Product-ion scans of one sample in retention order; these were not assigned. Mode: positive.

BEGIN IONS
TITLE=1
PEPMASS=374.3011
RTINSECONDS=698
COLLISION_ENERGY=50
119.9333 82
135.9930 87
156.9175 100
163.9711 89
164.9063 91
192.9885 88
217.0681 84
331.8554 86
345.1307 89
346.9679 96
END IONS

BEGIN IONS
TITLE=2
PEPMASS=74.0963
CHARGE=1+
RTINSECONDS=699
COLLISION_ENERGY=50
46.0651 11
74.0964 100
END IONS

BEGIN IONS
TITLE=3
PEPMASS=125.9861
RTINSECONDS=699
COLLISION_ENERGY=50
56.2039 17
68.4871 17
84.9601 26
108.0440 100
END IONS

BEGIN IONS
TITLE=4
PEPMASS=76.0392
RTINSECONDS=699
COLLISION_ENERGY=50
40.4348 97
41.4283 95
48.6523 100
END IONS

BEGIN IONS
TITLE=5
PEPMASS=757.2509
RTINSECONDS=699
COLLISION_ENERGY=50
110.0718 100
268.6593 52
END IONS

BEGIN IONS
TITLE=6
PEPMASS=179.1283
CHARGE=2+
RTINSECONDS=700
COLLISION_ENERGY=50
67.0542 23
70.0650 43
84.0807 100
85.0647 17
92.0781 19
147.6122 31
152.0707 27
179.1288 39
228.1703 43
229.1540 34
END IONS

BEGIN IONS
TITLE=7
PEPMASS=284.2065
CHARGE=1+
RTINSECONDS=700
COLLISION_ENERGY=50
54.9109 100
74.7148 82
86.1787 89
129.1903 90
197.3015 78
231.4246 88
END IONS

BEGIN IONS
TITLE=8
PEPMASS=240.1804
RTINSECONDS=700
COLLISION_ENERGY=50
58.0652 100
144.8633 85
145.0711 84
END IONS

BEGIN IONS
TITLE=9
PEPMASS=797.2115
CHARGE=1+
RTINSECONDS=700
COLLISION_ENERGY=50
84.0808 56
86.0966 50
110.0712 100
120.0811 46
129.1026 32
END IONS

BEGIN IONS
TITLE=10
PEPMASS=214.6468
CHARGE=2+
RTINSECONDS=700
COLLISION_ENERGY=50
68.8373 90
84.0808 100
87.6950 88
297.5116 87
END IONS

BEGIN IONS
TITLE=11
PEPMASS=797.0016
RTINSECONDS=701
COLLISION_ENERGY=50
663.0541 100
708.7256 88
END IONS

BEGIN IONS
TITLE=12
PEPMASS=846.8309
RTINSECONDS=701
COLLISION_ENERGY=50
110.0713 100
289.7902 72
644.8300 91
712.4304 69
END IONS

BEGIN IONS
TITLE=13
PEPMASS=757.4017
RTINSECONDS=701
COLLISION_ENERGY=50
102.7053 76
110.0711 100
195.4260 86
504.3169 81
END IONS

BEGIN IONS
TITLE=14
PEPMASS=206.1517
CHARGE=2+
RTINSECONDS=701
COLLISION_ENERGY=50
58.0651 27
60.0807 8
70.0651 14
84.0807 29
128.1068 3
138.0913 4
183.1485 3
184.1567 5
206.1519 100
241.1545 11
END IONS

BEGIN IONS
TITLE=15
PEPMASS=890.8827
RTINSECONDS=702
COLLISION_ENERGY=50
467.5504 80
516.4787 85
622.0049 100
715.7139 94
END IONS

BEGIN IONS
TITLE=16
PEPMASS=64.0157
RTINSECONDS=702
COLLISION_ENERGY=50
45.1340 81
49.8158 100
60.3295 77
END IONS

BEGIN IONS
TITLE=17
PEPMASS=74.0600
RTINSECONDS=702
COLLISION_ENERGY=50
46.0651 100
74.0602 7
END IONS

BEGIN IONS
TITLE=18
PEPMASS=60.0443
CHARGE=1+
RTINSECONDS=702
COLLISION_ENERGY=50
42.0337 3
43.0178 34
60.0444 100
END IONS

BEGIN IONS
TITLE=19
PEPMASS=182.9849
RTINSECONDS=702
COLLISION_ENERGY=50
43.2551 96
43.7935 85
89.1346 84
97.4615 100
END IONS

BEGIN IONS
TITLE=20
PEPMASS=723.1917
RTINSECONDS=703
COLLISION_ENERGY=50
201.3842 100
455.9516 88
457.6864 82
END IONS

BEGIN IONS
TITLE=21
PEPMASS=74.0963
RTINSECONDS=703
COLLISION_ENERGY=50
46.0651 11
74.0964 100
END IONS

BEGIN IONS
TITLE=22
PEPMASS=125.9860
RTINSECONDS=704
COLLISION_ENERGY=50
80.0500 22
84.9601 27
108.0443 100
END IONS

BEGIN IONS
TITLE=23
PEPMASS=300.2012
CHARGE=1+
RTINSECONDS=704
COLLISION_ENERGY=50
51.6499 80
52.8737 100
71.8339 96
89.0601 88
177.8575 88
END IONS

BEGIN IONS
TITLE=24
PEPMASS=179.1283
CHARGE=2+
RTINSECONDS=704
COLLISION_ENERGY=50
67.0542 22
70.0651 35
84.0807 100
85.0648 18
92.0782 19
147.6124 22
152.0708 29
179.1287 43
228.1708 40
229.1543 30
END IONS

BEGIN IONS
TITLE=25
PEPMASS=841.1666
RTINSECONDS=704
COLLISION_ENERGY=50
684.9750 100
END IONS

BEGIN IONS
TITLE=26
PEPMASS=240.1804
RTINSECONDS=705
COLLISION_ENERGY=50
58.0653 100
60.8627 36
90.9558 42
132.6979 37
139.8102 43
149.6303 38
212.3895 36
END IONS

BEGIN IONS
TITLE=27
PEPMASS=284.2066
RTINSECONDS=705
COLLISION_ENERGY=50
62.4507 84
89.2099 100
181.9497 79
221.2114 92
END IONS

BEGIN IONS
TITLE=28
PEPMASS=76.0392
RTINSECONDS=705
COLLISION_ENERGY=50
42.6497 83
76.0396 100
END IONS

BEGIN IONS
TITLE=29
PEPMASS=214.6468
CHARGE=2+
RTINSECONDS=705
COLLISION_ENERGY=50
67.0541 34
70.0654 77
84.0807 100
90.0553 30
152.0705 30
156.9263 22
183.1496 27
228.1721 54
294.2188 37
306.4846 22
END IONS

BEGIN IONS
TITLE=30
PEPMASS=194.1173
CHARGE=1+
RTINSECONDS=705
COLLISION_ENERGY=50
58.0651 24
107.0491 29
118.9536 8
135.0441 100
194.1175 73
END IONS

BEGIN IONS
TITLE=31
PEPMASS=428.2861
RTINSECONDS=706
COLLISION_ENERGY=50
70.0652 94
84.0807 45
268.7210 27
272.9695 59
428.2871 100
END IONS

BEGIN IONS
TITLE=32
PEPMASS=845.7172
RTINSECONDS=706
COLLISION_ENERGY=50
290.4866 77
309.7463 84
570.3989 100
END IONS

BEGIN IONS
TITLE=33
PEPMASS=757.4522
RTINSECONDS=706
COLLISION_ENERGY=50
84.0807 65
86.0966 61
110.0714 100
178.7991 42
205.8891 48
END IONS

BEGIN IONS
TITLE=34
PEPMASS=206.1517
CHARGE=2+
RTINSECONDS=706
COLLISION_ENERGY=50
58.0651 24
60.0807 8
70.0651 14
84.0807 26
128.1069 2
138.0912 3
183.1491 2
184.1568 5
206.1519 100
241.1546 10
END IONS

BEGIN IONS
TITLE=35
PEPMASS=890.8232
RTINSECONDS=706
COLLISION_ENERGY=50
603.0208 91
772.4030 100
END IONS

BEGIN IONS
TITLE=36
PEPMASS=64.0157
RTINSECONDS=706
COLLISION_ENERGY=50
50.0676 91
59.1555 93
61.2001 100
END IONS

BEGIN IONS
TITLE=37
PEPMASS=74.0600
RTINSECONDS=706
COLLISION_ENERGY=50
46.0651 100
74.0604 8
END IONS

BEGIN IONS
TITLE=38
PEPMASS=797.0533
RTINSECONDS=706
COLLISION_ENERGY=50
404.4847 69
425.9179 76
448.9305 100
450.3993 79
483.8982 78
501.1432 92
550.8516 70
569.6713 79
636.0936 81
723.5674 84
END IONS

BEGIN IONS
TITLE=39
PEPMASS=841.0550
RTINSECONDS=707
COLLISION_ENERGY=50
539.2266 84
558.5125 100
END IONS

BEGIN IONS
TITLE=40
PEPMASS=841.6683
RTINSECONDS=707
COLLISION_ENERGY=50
694.7433 100
END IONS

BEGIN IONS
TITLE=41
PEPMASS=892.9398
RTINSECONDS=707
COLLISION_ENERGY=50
105.0345 34
110.0717 100
119.9738 33
256.1425 31
721.1409 35
722.4691 32
863.1770 38
END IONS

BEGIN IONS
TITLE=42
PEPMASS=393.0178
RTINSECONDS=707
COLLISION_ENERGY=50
142.9480 98
181.0102 100
256.9818 41
322.2524 76
END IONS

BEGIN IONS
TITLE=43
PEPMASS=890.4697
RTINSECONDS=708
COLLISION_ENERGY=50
944.3007 100
1082.3097 84
1282.9459 92
END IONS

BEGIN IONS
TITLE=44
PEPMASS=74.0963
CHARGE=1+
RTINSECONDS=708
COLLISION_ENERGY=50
46.0651 12
74.0964 100
END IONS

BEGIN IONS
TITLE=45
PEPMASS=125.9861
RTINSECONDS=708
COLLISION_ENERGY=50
40.1799 20
44.3757 18
46.6230 17
70.7862 21
84.9599 29
108.0443 100
END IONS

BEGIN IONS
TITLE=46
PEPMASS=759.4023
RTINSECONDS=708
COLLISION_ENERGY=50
84.0805 75
94.9872 100
464.1723 83
579.1196 99
END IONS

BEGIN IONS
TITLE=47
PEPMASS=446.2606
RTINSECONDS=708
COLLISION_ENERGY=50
70.0653 100
84.0806 31
98.0635 30
290.9449 43
446.2584 36
END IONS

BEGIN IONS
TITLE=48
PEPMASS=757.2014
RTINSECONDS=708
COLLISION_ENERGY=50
115.8364 86
348.3500 100
505.6523 90
506.9642 88
END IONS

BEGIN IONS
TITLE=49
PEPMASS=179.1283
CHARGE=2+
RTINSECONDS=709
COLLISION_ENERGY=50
67.0542 21
70.0651 40
84.0807 100
92.0782 18
147.6125 25
152.0706 31
179.1286 44
183.1492 17
228.1705 39
229.1540 28
END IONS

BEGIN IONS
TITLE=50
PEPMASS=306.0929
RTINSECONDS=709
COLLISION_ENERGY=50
81.9896 90
84.0443 80
87.9446 69
88.0393 100
109.0232 76
END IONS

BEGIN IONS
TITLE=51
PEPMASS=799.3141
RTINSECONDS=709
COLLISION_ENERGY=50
84.0805 93
128.1101 100
407.4090 93
453.8682 96
517.8650 99
END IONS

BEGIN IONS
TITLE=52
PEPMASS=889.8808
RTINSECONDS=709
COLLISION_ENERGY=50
106.0440 42
110.0714 100
120.0807 47
129.1020 45
141.0110 38
194.1321 53
END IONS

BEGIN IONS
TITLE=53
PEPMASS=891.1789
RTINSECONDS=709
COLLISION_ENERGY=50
646.0845 100
END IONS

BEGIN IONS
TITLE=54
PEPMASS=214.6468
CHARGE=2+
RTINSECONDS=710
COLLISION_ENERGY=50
67.0545 37
70.0651 55
84.0807 100
90.0550 37
92.0788 25
147.6132 38
191.6443 26
228.1709 51
294.2190 57
357.2508 32
END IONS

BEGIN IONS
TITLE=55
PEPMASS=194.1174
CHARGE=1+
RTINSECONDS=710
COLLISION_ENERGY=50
58.0653 27
107.0495 26
135.0442 100
186.9408 6
194.1177 54
END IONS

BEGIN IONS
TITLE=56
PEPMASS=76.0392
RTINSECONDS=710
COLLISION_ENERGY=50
42.0965 94
44.5191 91
45.5336 98
71.8816 100
73.5798 91
END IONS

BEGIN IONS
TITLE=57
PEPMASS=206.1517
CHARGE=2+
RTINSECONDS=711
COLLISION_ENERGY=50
58.0651 29
60.0808 8
70.0651 15
84.0808 29
128.1074 2
138.0912 3
183.1496 3
184.1574 5
206.1520 100
241.1546 11
END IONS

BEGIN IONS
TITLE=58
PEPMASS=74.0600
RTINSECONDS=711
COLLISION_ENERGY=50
46.0651 100
74.0600 6
END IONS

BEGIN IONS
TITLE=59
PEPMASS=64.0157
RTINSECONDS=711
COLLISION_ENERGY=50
40.7541 100
END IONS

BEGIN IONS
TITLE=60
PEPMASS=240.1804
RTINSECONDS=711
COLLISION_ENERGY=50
51.6214 71
114.3262 66
117.0271 93
118.7950 72
129.5116 100
180.4562 82
END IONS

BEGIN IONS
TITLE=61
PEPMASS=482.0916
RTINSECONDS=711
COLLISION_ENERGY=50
56.4911 100
58.4546 83
86.8870 86
103.4841 79
239.7517 90
249.2820 81
END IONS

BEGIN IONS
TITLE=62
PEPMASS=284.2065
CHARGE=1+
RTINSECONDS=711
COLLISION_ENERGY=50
58.0691 92
63.9308 100
143.3171 92
257.3776 85
271.1297 87
END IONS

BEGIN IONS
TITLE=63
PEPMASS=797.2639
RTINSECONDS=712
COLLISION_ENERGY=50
462.7663 100
544.8453 100
END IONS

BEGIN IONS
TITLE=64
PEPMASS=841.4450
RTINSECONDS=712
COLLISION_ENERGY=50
464.8525 82
608.3430 91
678.1296 100
END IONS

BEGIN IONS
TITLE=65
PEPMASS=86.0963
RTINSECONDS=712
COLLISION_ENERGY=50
86.0602 26
86.0967 100
END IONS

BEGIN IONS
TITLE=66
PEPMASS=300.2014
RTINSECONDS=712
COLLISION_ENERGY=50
54.8491 98
55.8470 100
62.0833 97
100.4505 95
192.0332 90
END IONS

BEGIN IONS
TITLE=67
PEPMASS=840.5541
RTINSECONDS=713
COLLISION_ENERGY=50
110.0715 100
116.5490 22
145.9997 22
161.3493 21
END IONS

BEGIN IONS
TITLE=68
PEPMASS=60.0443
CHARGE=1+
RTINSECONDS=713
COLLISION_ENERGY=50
42.0338 1
43.0178 35
44.8574 1
60.0444 100
END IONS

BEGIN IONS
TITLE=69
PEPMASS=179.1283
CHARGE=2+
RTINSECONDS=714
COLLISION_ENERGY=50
67.0542 25
70.0651 44
84.0807 100
92.0780 18
147.6125 20
152.0706 30
179.1285 48
183.1491 17
228.1706 38
229.1540 30
END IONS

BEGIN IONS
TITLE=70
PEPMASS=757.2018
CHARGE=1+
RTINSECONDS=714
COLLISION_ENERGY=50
84.0806 60
86.0965 58
110.0711 100
117.0561 52
341.3255 46
683.6599 57
END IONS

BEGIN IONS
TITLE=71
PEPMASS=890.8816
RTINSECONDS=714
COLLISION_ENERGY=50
671.3993 91
767.4545 100
END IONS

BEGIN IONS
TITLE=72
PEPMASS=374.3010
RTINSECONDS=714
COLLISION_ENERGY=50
58.5867 100
97.7017 68
142.1623 78
153.6044 72
157.5797 80
END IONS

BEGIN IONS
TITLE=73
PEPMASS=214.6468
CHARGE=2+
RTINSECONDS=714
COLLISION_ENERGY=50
67.0543 30
70.0650 46
84.0808 100
90.0550 27
110.0968 19
147.6129 21
152.0710 26
228.1707 59
294.2164 47
357.2491 19
END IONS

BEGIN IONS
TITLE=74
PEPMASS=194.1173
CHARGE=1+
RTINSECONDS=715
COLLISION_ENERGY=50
58.0651 32
107.0494 29
135.0441 100
176.0701 8
194.1183 46
END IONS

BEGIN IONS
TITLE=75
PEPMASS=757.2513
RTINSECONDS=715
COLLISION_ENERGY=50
100.0205 40
105.5907 33
110.0713 100
150.8301 42
END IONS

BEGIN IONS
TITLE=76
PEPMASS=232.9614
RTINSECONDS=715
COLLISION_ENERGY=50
54.3589 24
55.9343 29
58.5480 26
64.0796 24
65.4006 22
97.0284 100
END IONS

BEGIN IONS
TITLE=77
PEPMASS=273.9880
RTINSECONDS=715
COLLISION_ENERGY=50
54.9761 87
121.2439 96
130.3475 79
142.9660 100
145.8601 82
END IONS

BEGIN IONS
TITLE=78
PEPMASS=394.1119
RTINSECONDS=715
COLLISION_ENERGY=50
54.6149 91
80.1581 90
94.3945 82
115.7934 93
180.3124 100
274.5177 90
END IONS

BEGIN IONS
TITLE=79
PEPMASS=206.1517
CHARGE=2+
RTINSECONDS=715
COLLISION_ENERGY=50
58.0651 29
59.0730 3
60.0808 7
70.0652 15
84.0807 31
138.0913 4
183.1489 3
184.1570 5
206.1520 100
241.1550 11
END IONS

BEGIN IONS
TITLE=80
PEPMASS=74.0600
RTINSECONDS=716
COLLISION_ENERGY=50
46.0651 100
74.0601 7
END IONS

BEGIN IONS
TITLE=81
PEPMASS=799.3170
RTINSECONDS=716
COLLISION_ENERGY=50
86.0964 78
110.0717 100
111.1415 43
129.1022 62
143.9654 46
209.9248 48
393.3078 46
564.9834 48
705.9897 48
761.3552 48
END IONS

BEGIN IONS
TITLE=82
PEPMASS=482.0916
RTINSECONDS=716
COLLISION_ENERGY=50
67.5252 27
97.8303 32
137.0463 100
185.2895 29
228.4352 35
END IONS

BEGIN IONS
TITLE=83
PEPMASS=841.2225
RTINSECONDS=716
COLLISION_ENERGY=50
514.7277 100
END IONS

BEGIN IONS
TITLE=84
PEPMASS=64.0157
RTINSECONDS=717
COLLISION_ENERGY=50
60.9031 95
61.7612 100
END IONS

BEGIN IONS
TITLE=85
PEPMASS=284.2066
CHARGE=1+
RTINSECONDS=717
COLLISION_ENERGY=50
52.3060 100
58.3036 87
115.7709 91
188.3508 86
263.1693 93
END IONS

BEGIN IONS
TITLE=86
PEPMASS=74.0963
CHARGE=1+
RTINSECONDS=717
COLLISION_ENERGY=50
46.0651 11
74.0964 100
END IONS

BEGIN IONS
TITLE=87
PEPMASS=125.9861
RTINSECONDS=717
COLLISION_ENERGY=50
84.9597 27
93.7494 17
97.2338 15
108.0441 100
END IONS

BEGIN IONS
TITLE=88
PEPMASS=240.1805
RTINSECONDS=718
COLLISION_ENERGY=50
50.9947 73
95.6221 67
104.4545 79
186.0425 70
219.6522 80
228.4212 100
END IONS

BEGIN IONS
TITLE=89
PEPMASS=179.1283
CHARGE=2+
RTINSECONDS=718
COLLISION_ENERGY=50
67.0542 27
70.0651 39
84.0806 100
85.0648 20
147.6126 21
152.0707 34
179.1287 47
183.1497 19
228.1711 46
229.1536 33
END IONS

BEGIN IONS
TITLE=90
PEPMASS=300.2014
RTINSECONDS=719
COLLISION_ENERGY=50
77.5783 91
90.1472 100
92.9060 97
99.5742 95
END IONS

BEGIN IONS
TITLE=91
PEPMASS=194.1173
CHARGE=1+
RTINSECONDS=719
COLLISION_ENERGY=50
58.0652 36
93.8989 9
107.0493 21
135.0440 100
194.1176 57
END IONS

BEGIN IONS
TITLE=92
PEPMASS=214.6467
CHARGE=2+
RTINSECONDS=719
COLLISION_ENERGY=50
70.0651 100
78.0707 52
84.0809 98
85.2579 40
89.3570 37
90.0549 40
139.8959 52
154.1627 42
187.1921 39
228.1703 53
END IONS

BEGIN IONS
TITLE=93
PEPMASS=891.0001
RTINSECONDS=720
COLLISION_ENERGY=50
921.4960 77
5104.1460 100
END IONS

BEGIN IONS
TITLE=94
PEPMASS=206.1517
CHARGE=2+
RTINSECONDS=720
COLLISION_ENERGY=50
58.0651 25
59.0729 3
60.0806 7
70.0651 14
84.0807 26
128.1069 3
138.0906 3
184.1570 6
206.1520 100
241.1548 8
END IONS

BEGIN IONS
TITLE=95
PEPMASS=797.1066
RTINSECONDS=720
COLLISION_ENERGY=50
456.0299 100
531.1262 95
END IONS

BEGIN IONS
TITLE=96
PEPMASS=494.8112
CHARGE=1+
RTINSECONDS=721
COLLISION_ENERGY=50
124.0960 93
139.0234 100
177.8145 99
187.0321 95
END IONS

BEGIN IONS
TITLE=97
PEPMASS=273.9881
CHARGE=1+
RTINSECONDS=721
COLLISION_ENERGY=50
67.7847 100
68.0623 89
71.9455 86
73.9454 100
79.1199 94
127.4494 93
130.5480 94
END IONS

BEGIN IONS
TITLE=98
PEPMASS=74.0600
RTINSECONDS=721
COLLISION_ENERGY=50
46.0651 100
74.0603 8
END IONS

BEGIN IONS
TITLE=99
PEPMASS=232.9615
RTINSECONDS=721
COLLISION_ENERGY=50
80.8477 40
85.6472 38
97.0284 100
122.7454 36
198.2763 37
END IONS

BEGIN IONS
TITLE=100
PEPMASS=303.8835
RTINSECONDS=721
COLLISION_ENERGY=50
58.0650 35
91.0541 100
208.8840 6
212.2365 23
END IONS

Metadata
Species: Homo sapiens (uninfected)
MS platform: Thermo Orbitrap Exploris 240
Health: uninfected
Material: red blood cells
Dose: 41 µM
Time: 12 h
Run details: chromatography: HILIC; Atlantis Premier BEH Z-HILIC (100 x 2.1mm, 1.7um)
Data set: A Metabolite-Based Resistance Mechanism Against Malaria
